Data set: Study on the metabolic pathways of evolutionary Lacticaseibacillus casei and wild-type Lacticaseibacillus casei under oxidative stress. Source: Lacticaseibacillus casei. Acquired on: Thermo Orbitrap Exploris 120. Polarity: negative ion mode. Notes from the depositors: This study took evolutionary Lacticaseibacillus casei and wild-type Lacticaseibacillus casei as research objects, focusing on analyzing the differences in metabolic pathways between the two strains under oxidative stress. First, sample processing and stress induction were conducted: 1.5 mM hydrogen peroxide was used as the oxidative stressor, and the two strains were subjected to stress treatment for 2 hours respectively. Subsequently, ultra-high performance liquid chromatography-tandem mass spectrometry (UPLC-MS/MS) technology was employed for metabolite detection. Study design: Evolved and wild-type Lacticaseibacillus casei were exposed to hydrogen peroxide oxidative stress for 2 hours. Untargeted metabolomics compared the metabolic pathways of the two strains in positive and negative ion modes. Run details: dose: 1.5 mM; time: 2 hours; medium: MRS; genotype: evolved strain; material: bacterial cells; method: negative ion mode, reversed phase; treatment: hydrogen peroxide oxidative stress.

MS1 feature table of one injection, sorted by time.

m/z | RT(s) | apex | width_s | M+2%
360.1412 | 68 | 7.2e5 | 2 | -
313.1154 | 68 | 5.8e5 | 3 | -
420.1988 | 68 | 5.3e5 | 5 | -
683.1995 | 68 | 5.3e5 | 1 | -
302.1722 | 68 | 4.9e5 | 2 | -
530.2109 | 68 | 4.6e5 | 2 | -
414.1998 | 68 | 3.8e5 | 2 | -
416.2515 | 68 | 3.8e5 | 2 | -
217.1194 | 68 | 2.7e6 | 3 | -
441.1739 | 68 | 2.5e6 | 2 | -
365.0516 | 68 | 2.2e6 | 2 | -
668.1921 | 68 | 1.9e6 | 1 | -
335.1462 | 68 | 1.4e6 | 3 | -
633.1258 | 68 | 1.3e6 | 2 | -
396.1163 | 68 | 1.2e6 | 3 | -
187.0248 | 68 | 1.2e6 | 4 | -
260.0235 | 68 | 1.2e6 | 3 | -
273.0727 | 68 | 1.0e6 | 3 | -
493.2519 | 68 | 9.1e5 | 2 | -
302.0334 | 68 | 9.0e5 | 2 | -
818.2456 | 68 | 6.3e5 | 1 | -
447.1370 | 68 | 5.7e5 | 3 | -
596.1711 | 68 | 5.7e5 | 1 | -
573.1287 | 68 | 5.5e5 | 1 | -
460.1501 | 68 | 4.8e5 | 2 | -
680.2657 | 68 | 4.4e5 | 1 | -
297.0830 | 68 | 4.4e5 | 3 | -
828.3014 | 68 | 4.3e5 | 2 | -
653.1813 | 68 | 2.1e6 | 1 | -
365.0403 | 68 | 1.7e6 | 2 | -
415.1108 | 68 | 1.5e6 | 2 | -
571.1314 | 68 | 1.3e6 | 2 | -
415.1472 | 68 | 1.2e6 | 1 | -
337.0443 | 68 | 1.1e6 | 4 | -
485.2003 | 68 | 8.4e5 | 4 | -
174.0772 | 68 | 7.5e5 | 3 | -
112.9993 | 68 | 7.2e5 | 47 | -
803.2361 | 68 | 7.0e5 | 1 | -
407.0824 | 68 | 6.4e5 | 2 | -
135.0324 | 68 | 5.2e5 | 2 | -
228.0515 | 68 | 4.3e5 | 3 | -
335.0615 | 68 | 4.0e5 | 3 | -
439.0200 | 68 | 3.8e5 | 1 | -
246.0620 | 69 | 1.8e6 | 3 | -
257.0280 | 69 | 1.4e6 | 2 | -
542.2227 | 69 | 9.7e5 | 5 | -
586.2478 | 69 | 9.0e5 | 3 | -
142.0510 | 69 | 5.7e5 | 4 | -
214.9963 | 69 | 5.4e5 | 2 | -
334.0811 | 69 | 3.9e5 | 2 | -
227.0674 | 69 | 9.6e5 | 3 | -
398.1317 | 69 | 5.5e5 | 1 | -
288.9653 | 69 | 5.3e5 | 2 | -
374.1207 | 69 | 4.9e5 | 2 | -
512.2112 | 69 | 4.0e5 | 2 | -
256.0940 | 69 | 2.7e6 | 3 | -
345.1778 | 69 | 1.8e6 | 3 | -
467.1532 | 69 | 1.6e6 | 2 | -
317.0992 | 69 | 1.5e6 | 2 | -
218.0670 | 69 | 1.4e6 | 4 | -
216.9441 | 69 | 7.2e5 | 3 | -
460.1686 | 69 | 4.4e5 | 3 | -
410.1667 | 69 | 3.4e6 | 4 | -
235.0725 | 69 | 2.9e6 | 2 | -
372.1046 | 69 | 8.9e5 | 3 | -
315.1675 | 69 | 8.5e5 | 5 | -
88.0404 | 69 | 7.2e5 | 3 | -
958.3756 | 69 | 6.6e5 | 2 | -
561.2236 | 69 | 6.2e5 | 3 | -
431.1783 | 69 | 4.2e5 | 4 | -
345.1414 | 69 | 4.2e5 | 6 | -
451.1948 | 69 | 4.0e5 | 2 | -
780.2847 | 70 | 8.2e5 | 3 | -
213.0881 | 70 | 8.0e5 | 2 | -
403.1293 | 70 | 5.6e5 | 3 | -
283.0690 | 70 | 4.9e5 | 3 | -
362.1466 | 70 | 4.4e5 | 4 | -
310.1141 | 70 | 4.0e5 | 5 | -
290.1360 | 70 | 3.8e5 | 1 | -
492.2199 | 70 | 2.5e6 | 2 | -
453.2104 | 70 | 6.4e5 | 3 | -
524.2471 | 70 | 6.1e5 | 2 | -
399.1522 | 70 | 5.9e5 | 2 | -
298.1522 | 70 | 5.2e5 | 2 | -
297.0494 | 70 | 5.2e5 | 2 | -
537.2775 | 70 | 4.4e5 | 2 | -
538.2610 | 70 | 4.0e5 | 2 | -
390.1175 | 70 | 2.8e6 | 3 | -
113.0244 | 70 | 2.1e6 | 5 | -
252.1466 | 70 | 1.2e6 | 3 | -
601.2106 | 70 | 5.3e5 | 3 | -
530.2355 | 70 | 4.2e5 | 2 | -
298.0698 | 71 | 1.1e6 | 3 | -
103.0401 | 71 | 1.0e6 | 3 | -
639.2047 | 71 | 3.8e5 | 3 | -
237.0881 | 71 | 2.9e6 | 3 | -
472.2039 | 71 | 1.8e6 | 3 | -
390.1061 | 71 | 1.6e6 | 3 | -
244.1192 | 71 | 1.5e6 | 3 | -
392.0647 | 71 | 9.7e5 | 3 | -
300.1202 | 71 | 9.6e5 | 3 | -
680.3487 | 71 | 8.6e5 | 3 | -
190.0722 | 71 | 8.5e5 | 3 | -
526.2998 | 71 | 7.3e5 | 3 | -
286.1044 | 71 | 7.3e5 | 3 | -
421.1828 | 71 | 6.9e5 | 3 | -
315.2039 | 71 | 6.8e5 | 3 | -
214.1086 | 71 | 5.1e5 | 3 | -
649.7433 | 71 | 5.0e5 | 3 | -
274.1298 | 71 | 4.8e5 | 4 | -
258.1460 | 71 | 2.4e6 | 3 | -
330.1310 | 71 | 1.2e6 | 2 | -
685.2791 | 71 | 1.1e6 | 4 | -
191.0107 | 71 | 1.1e6 | 2 | -
360.1278 | 71 | 1.1e6 | 4 | -
375.0258 | 71 | 1.1e6 | 4 | -
552.2771 | 71 | 1.0e6 | 2 | -
288.1565 | 71 | 9.1e5 | 3 | -
379.1359 | 71 | 9.0e5 | 3 | -
355.1358 | 71 | 8.0e5 | 3 | -
228.0990 | 71 | 7.8e5 | 2 | -
407.1673 | 71 | 7.4e5 | 3 | -
160.0616 | 71 | 6.6e5 | 2 | -
382.1358 | 71 | 6.4e5 | 3 | -
616.2456 | 71 | 6.1e5 | 3 | -
159.0300 | 71 | 6.1e5 | 19 | -
191.0562 | 71 | 5.7e5 | 3 | -
433.1575 | 71 | 4.5e5 | 3 | -
455.1928 | 71 | 4.1e5 | 4 | -
195.0510 | 71 | 1.5e6 | 4 | -
165.0405 | 71 | 8.0e5 | 4 | -
232.1191 | 71 | 7.2e5 | 4 | -
746.3582 | 71 | 7.0e5 | 2 | -
217.0464 | 71 | 5.2e5 | 2 | -
337.1283 | 71 | 4.3e5 | 2 | -
125.0244 | 71 | 4.3e5 | 3 | -
262.1297 | 71 | 4.2e5 | 3 | -
141.0194 | 71 | 4.1e5 | 101 | -
460.2051 | 71 | 4.0e5 | 4 | -
349.1614 | 71 | 3.9e5 | 2 | -
444.2099 | 71 | 3.8e5 | 4 | -
288.1202 | 72 | 9.0e5 | 3 | -
391.1653 | 72 | 7.1e5 | 3 | -
245.0781 | 72 | 6.8e5 | 3 | -
384.1887 | 72 | 6.3e5 | 2 | -
471.2209 | 72 | 6.0e5 | 3 | -
712.2905 | 72 | 5.6e5 | 3 | -
316.1156 | 72 | 5.1e5 | 2 | -
274.0225 | 72 | 5.0e5 | 3 | -
360.0988 | 72 | 4.9e5 | 3 | -
477.1535 | 72 | 4.6e5 | 3 | -
144.0303 | 72 | 2.5e6 | 2 | -
361.1067 | 72 | 2.0e6 | 3 | 42
358.1254 | 72 | 1.8e6 | 2 | -
308.0988 | 72 | 1.5e6 | 3 | -
454.1929 | 72 | 1.3e6 | 5 | -
346.1617 | 72 | 1.2e6 | 2 | -
200.0565 | 72 | 9.8e5 | 3 | -
188.0566 | 72 | 8.9e5 | 3 | -
491.1938 | 72 | 8.0e5 | 3 | -
437.1782 | 72 | 7.8e5 | 2 | -
699.2953 | 72 | 6.5e5 | 4 | -
406.1044 | 72 | 6.5e5 | 3 | -
324.0942 | 72 | 5.6e5 | 2 | -
197.0568 | 72 | 4.4e5 | 2 | -
346.1254 | 72 | 4.3e5 | 3 | -
369.1146 | 72 | 4.2e5 | 3 | -
100.0040 | 72 | 9.8e5 | 3 | -
193.0355 | 72 | 9.4e5 | 80 | -
298.0795 | 72 | 5.7e5 | 2 | -
310.1508 | 72 | 4.7e5 | 3 | -
84.0091 | 72 | 3.8e5 | 2 | -
113.0244 | 73 | 2.1e6 | 12 | -
284.0255 | 73 | 1.1e6 | 4 | -
543.2056 | 73 | 9.8e5 | 3 | -
72.9931 | 73 | 9.1e5 | 3 | -
265.9888 | 73 | 8.3e5 | 4 | -
414.1995 | 73 | 6.4e5 | 3 | -
294.1207 | 73 | 4.5e5 | 4 | -
387.1885 | 73 | 1.4e6 | 3 | -
485.2367 | 73 | 1.2e6 | 2 | -
299.1150 | 73 | 5.4e5 | 3 | -
304.1516 | 73 | 1.7e6 | 3 | -
99.0452 | 73 | 5.5e5 | 3 | -
159.0412 | 73 | 4.4e5 | 2 | -
327.1311 | 74 | 8.3e5 | 3 | -
359.1571 | 74 | 3.2e6 | 3 | -
331.1623 | 74 | 8.2e5 | 6 | -
611.2436 | 74 | 5.9e5 | 3 | -
213.0882 | 74 | 5.2e5 | 3 | -
203.1038 | 75 | 8.0e5 | 3 | -
89.0213 | 75 | 6.0e5 | 6 | -
623.3275 | 75 | 4.1e5 | 4 | -
230.1147 | 75 | 1.6e6 | 3 | -
201.0882 | 75 | 1.1e6 | 3 | -
415.1476 | 75 | 9.6e5 | 4 | -
318.1308 | 75 | 7.5e5 | 3 | -
393.1879 | 75 | 5.9e5 | 3 | -
289.9368 | 75 | 4.8e5 | 12 | -
187.0726 | 75 | 4.0e5 | 3 | -
344.0985 | 75 | 3.9e5 | 4 | -
228.0991 | 76 | 8.3e5 | 3 | -
251.0785 | 76 | 7.7e5 | 3 | -
268.0941 | 76 | 6.7e5 | 3 | -
514.1792 | 76 | 5.4e5 | 6 | -
89.0268 | 76 | 1.6e6 | 1 | -
288.1566 | 76 | 1.3e6 | 3 | -
613.2593 | 76 | 1.1e6 | 4 | -
381.1889 | 76 | 7.6e5 | 4 | -
345.1778 | 76 | 7.0e5 | 3 | -
210.0885 | 77 | 7.3e5 | 5 | -
343.2350 | 77 | 5.2e5 | 3 | -
443.1424 | 77 | 4.0e5 | 4 | -
571.2373 | 77 | 2.4e6 | 5 | -
385.1366 | 77 | 6.8e5 | 4 | -
144.0667 | 77 | 1.3e6 | 3 | -
540.2426 | 77 | 9.7e5 | 6 | -
260.1253 | 77 | 6.5e5 | 3 | -
346.1618 | 77 | 6.0e5 | 3 | -
327.0770 | 78 | 5.5e5 | 3 | -
182.0460 | 78 | 1.6e6 | 3 | -
485.2005 | 78 | 1.0e6 | 8 | -
421.1829 | 78 | 9.2e5 | 4 | -
247.0395 | 78 | 1.6e6 | 6 | -
631.2044 | 78 | 1.4e6 | 5 | 12
318.1672 | 78 | 8.7e5 | 3 | -
262.1297 | 78 | 4.4e5 | 3 | -
244.1304 | 78 | 1.6e6 | 4 | -
369.1416 | 79 | 3.0e6 | 4 | -
330.1672 | 79 | 2.8e6 | 3 | -
272.1617 | 79 | 1.6e6 | 3 | -
170.0460 | 79 | 7.1e5 | 3 | -
308.1384 | 79 | 3.8e5 | 3 | -
765.3908 | 79 | 1.3e6 | 6 | 6
188.0565 | 79 | 1.3e6 | 3 | -
483.2210 | 79 | 1.2e6 | 6 | -
367.1722 | 79 | 7.8e5 | 3 | -
329.1831 | 79 | 6.4e5 | 3 | -
258.1460 | 79 | 5.5e5 | 4 | -
430.1945 | 79 | 4.3e5 | 4 | -
301.1518 | 79 | 3.4e6 | 3 | -
556.2377 | 79 | 1.7e6 | 5 | 5
71.0138 | 79 | 1.2e6 | 3 | -
253.0930 | 79 | 4.4e5 | 3 | -
270.1096 | 80 | 9.8e5 | 3 | -
566.2583 | 80 | 1.4e6 | 7 | 9
131.0350 | 80 | 8.9e5 | 11 | -
274.1409 | 80 | 2.2e6 | 4 | -
316.1516 | 80 | 9.8e5 | 4 | -
98.0248 | 81 | 9.2e5 | 5 | -
160.0252 | 81 | 7.5e5 | 4 | -
942.3447 | 81 | 4.1e5 | 7 | -
325.1076 | 81 | 1.6e6 | 8 | -
173.0569 | 81 | 4.3e5 | 3 | -
205.0355 | 81 | 2.3e6 | 4 | -
298.1522 | 81 | 9.9e5 | 3 | -
267.0655 | 81 | 7.0e5 | 3 | -
300.1202 | 81 | 6.3e5 | 3 | -
288.1221 | 81 | 6.2e5 | 5 | 29
352.1150 | 81 | 6.1e5 | 3 | -
852.3973 | 81 | 4.4e5 | 8 | -
71.0138 | 82 | 1.1e6 | 3 | -
184.0616 | 82 | 4.4e5 | 4 | -
91.0037 | 82 | 1.2e6 | 6 | -
119.0350 | 82 | 1.3e6 | 2 | -
359.1572 | 82 | 9.3e5 | 4 | -
387.2248 | 82 | 6.6e5 | 3 | -
611.2436 | 82 | 4.7e5 | 5 | -
304.1516 | 83 | 1.7e6 | 4 | -
111.0088 | 83 | 1.1e6 | 10 | -
767.3692 | 83 | 7.4e5 | 6 | -
355.1986 | 83 | 6.9e5 | 4 | -
119.0350 | 83 | 1.3e6 | 7 | -
643.2337 | 83 | 6.4e5 | 6 | -
524.2479 | 83 | 4.3e5 | 6 | -
278.1148 | 83 | 5.8e5 | 3 | -
318.1573 | 83 | 4.7e5 | 4 | -
332.1465 | 84 | 4.6e5 | 6 | -
461.1891 | 84 | 4.4e5 | 4 | -
528.2427 | 84 | 8.5e5 | 4 | -
428.1787 | 85 | 8.2e5 | 5 | -
346.1617 | 85 | 5.7e5 | 4 | -
201.1245 | 85 | 9.4e5 | 3 | -
351.1439 | 85 | 4.1e5 | 3 | -
357.1415 | 85 | 1.9e6 | 4 | -
870.3602 | 85 | 6.7e5 | 7 | -
71.0138 | 85 | 1.0e6 | 3 | -
204.0878 | 85 | 4.3e5 | 3 | -
188.9493 | 86 | 4.9e5 | 47 | -
302.1359 | 86 | 1.7e6 | 4 | -
142.0510 | 86 | 1.2e6 | 3 | -
257.0780 | 86 | 5.1e5 | 4 | -
283.0685 | 86 | 3.0e6 | 4 | -
438.2108 | 86 | 8.0e5 | 6 | -
393.1183 | 86 | 3.8e5 | 4 | -
431.1785 | 87 | 3.8e5 | 4 | -
598.2480 | 87 | 1.5e6 | 8 | 8
327.1311 | 87 | 1.4e6 | 4 | -
267.0987 | 87 | 1.0e6 | 3 | -
363.1772 | 87 | 4.9e5 | 5 | -
324.1202 | 87 | 4.5e5 | 3 | -
421.1828 | 87 | 7.9e5 | 5 | -
345.1779 | 87 | 5.3e5 | 4 | -
288.1566 | 87 | 4.3e5 | 4 | -
628.2585 | 88 | 1.5e6 | 9 | -
89.0206 | 88 | 5.2e5 | 4 | -
497.2006 | 89 | 3.9e5 | 6 | -
113.0245 | 89 | 1.6e6 | 70 | -
328.1153 | 89 | 1.6e6 | 4 | -
585.2463 | 89 | 1.1e6 | 8 | -
231.0987 | 89 | 4.8e5 | 3 | -
249.1358 | 89 | 1.4e6 | 4 | -
391.1360 | 89 | 4.0e5 | 4 | -
270.1097 | 89 | 3.8e5 | 4 | -
288.1203 | 90 | 3.0e6 | 4 | -
587.2526 | 90 | 4.4e5 | 9 | -
471.2212 | 90 | 3.3e6 | 4 | 5
349.1617 | 90 | 5.6e5 | 4 | -
624.2755 | 90 | 4.4e5 | 4 | -
357.1781 | 90 | 4.5e5 | 7 | -
725.3230 | 90 | 4.3e5 | 6 | -
312.1204 | 91 | 1.4e6 | 5 | -
131.0351 | 91 | 7.7e5 | 6 | -
369.1417 | 91 | 2.7e6 | 6 | -
274.1411 | 91 | 9.9e5 | 4 | -
243.0625 | 91 | 4.3e5 | 5 | -
294.1098 | 91 | 9.8e5 | 3 | -
586.2490 | 91 | 1.7e6 | 9 | -
119.0351 | 91 | 1.1e6 | 4 | -
335.1463 | 91 | 6.8e5 | 3 | -
117.0194 | 92 | 1.5e6 | 2 | -
554.3062 | 92 | 7.6e5 | 6 | -
175.0614 | 92 | 4.8e5 | 4 | -
332.1466 | 93 | 1.0e6 | 4 | -
117.0194 | 93 | 1.4e6 | 1 | -
202.0723 | 93 | 1.1e6 | 4 | -
373.1731 | 93 | 9.6e5 | 4 | -
353.1468 | 93 | 9.0e5 | 5 | -
292.1669 | 93 | 4.3e5 | 3 | -
145.0508 | 94 | 4.6e5 | 4 | -
129.0194 | 94 | 3.0e6 | 6 | -
344.1829 | 94 | 9.3e5 | 4 | -
343.1988 | 94 | 7.7e5 | 4 | -
251.1040 | 95 | 1.6e6 | 3 | -
445.1941 | 95 | 4.9e5 | 4 | -
119.0351 | 95 | 1.0e6 | 6 | -
280.1073 | 95 | 4.2e5 | 3 | -
85.0295 | 96 | 5.6e5 | 5 | -
441.2107 | 96 | 7.9e5 | 5 | -
102.0197 | 96 | 5.6e5 | 6 | -
131.0350 | 96 | 7.1e5 | 2 | -
254.1625 | 96 | 4.0e5 | 3 | -
351.0600 | 97 | 9.2e5 | 10 | -
271.9314 | 97 | 3.9e5 | 4 | -
315.1677 | 97 | 1.1e6 | 4 | -
366.1309 | 97 | 7.6e5 | 4 | -
398.2047 | 97 | 6.7e5 | 6 | -
623.2803 | 97 | 4.0e5 | 9 | -
499.2163 | 98 | 6.2e5 | 5 | -
428.2153 | 98 | 5.4e5 | 5 | -
806.8289 | 98 | 4.0e5 | 10 | -
332.1466 | 98 | 1.5e6 | 3 | 8
72.9931 | 98 | 8.3e5 | 10 | -
629.2616 | 99 | 8.4e5 | 10 | -
515.1636 | 99 | 1.1e6 | 6 | 8
410.1689 | 99 | 5.6e5 | 7 | -
302.1360 | 100 | 1.5e6 | 5 | -
346.1620 | 100 | 5.8e5 | 5 | -
257.0781 | 100 | 5.9e5 | 4 | -
71.0139 | 101 | 8.2e5 | 3 | -
180.0668 | 101 | 1.7e6 | 3 | -
426.1633 | 101 | 1.3e6 | 8 | -
119.0350 | 101 | 8.9e5 | 1 | -
131.0351 | 102 | 1.8e6 | 5 | -
281.1146 | 102 | 1.3e6 | 3 | -
316.1518 | 102 | 6.0e5 | 8 | -
292.1306 | 102 | 9.5e5 | 3 | -
258.1461 | 102 | 4.5e5 | 4 | -
117.0194 | 102 | 1.2e6 | 2 | -
188.0930 | 102 | 9.2e5 | 4 | -
249.0883 | 102 | 8.7e5 | 4 | -
305.0183 | 102 | 4.4e5 | 15 | -
219.0777 | 102 | 5.0e5 | 4 | -
282.1098 | 103 | 1.3e6 | 6 | -
119.0351 | 103 | 8.9e5 | 2 | -
71.0139 | 104 | 8.5e5 | 2 | -
267.0989 | 104 | 4.4e5 | 3 | -
117.0194 | 104 | 1.1e6 | 2 | -
119.0351 | 104 | 8.5e5 | 4 | -
115.0402 | 104 | 1.1e6 | 20 | -
164.8363 | 104 | 9.8e5 | 25 | -
274.1411 | 104 | 7.8e5 | 4 | -
117.0194 | 105 | 1.1e6 | 3 | -
122.0248 | 105 | 4.9e5 | 31 | -
483.2213 | 105 | 1.2e6 | 16 | -
259.0761 | 105 | 9.5e5 | 4 | -
295.0939 | 105 | 6.6e5 | 7 | -
330.1674 | 105 | 5.3e5 | 4 | -
349.1619 | 106 | 4.7e5 | 5 | -
341.1831 | 106 | 3.8e5 | 5 | -
